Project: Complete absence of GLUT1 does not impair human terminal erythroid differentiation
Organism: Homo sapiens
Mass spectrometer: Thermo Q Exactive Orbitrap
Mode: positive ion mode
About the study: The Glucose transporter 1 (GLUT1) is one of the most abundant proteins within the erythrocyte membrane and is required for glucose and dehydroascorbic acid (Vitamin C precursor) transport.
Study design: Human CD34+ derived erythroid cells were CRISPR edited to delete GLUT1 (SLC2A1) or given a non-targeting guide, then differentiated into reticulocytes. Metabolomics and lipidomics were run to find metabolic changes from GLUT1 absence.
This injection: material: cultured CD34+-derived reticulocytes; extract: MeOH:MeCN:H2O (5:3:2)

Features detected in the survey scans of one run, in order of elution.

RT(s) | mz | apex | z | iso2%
134 | 355.0699 | 2.7e5 | 1 | 17
134 | 406.1384 | 2.2e5 | 1 | 18
134 | 427.0678 | 2.2e5 | 1 | 23
134 | 322.0777 | 1.8e5 | 1 | -
134 | 434.1698 | 1.6e5 | 1 | 17
134 | 248.0590 | 1.5e5 | - | -
134 | 150.0446 | 1.1e5 | - | -
134 | 207.0325 | 9.8e4 | - | -
134 | 163.0755 | 9.5e4 | - | -
134 | 365.1361 | 9.2e4 | 1 | -
134 | 282.0501 | 9.2e4 | - | -
134 | 191.0710 | 8.3e4 | - | -
134 | 299.0619 | 8.3e4 | - | -
134 | 313.1434 | 6.7e4 | - | -
134 | 174.0403 | 6.5e4 | - | -
134 | 283.0479 | 5.6e4 | - | -
134 | 264.0902 | 5.3e4 | - | -
134 | 168.0552 | 5.0e4 | - | -
134 | 169.0524 | 3.0e4 | - | -
134 | 317.2083 | 2.5e4 | - | -
134 | 483.3771 | 2.0e4 | - | -
134 | 116.1438 | 9.2e3 | - | -
134 | 362.2452 | 7.4e3 | - | -
135 | 380.2558 | 2.7e5 | - | -
135 | 529.4729 | 1.0e5 | 1 | -
135 | 530.2879 | 1.0e5 | 1 | -
135 | 469.0526 | 7.4e4 | - | -
135 | 335.1254 | 5.4e4 | - | -
135 | 552.2698 | 3.3e4 | - | -
135 | 351.0992 | 2.4e4 | - | -
135 | 241.2163 | 2.1e4 | - | -
135 | 786.5031 | 1.7e4 | - | -
135 | 796.5813 | 9.8e3 | - | -
135 | 790.6224 | 9.7e3 | - | -
135 | 181.1587 | 8.5e3 | - | -
135 | 764.5207 | 5.1e4 | 1 | -
135 | 367.3358 | 3.3e4 | - | -
135 | 434.2076 | 2.0e4 | - | -
135 | 193.1587 | 1.8e4 | - | -
135 | 430.3760 | 1.2e4 | - | -
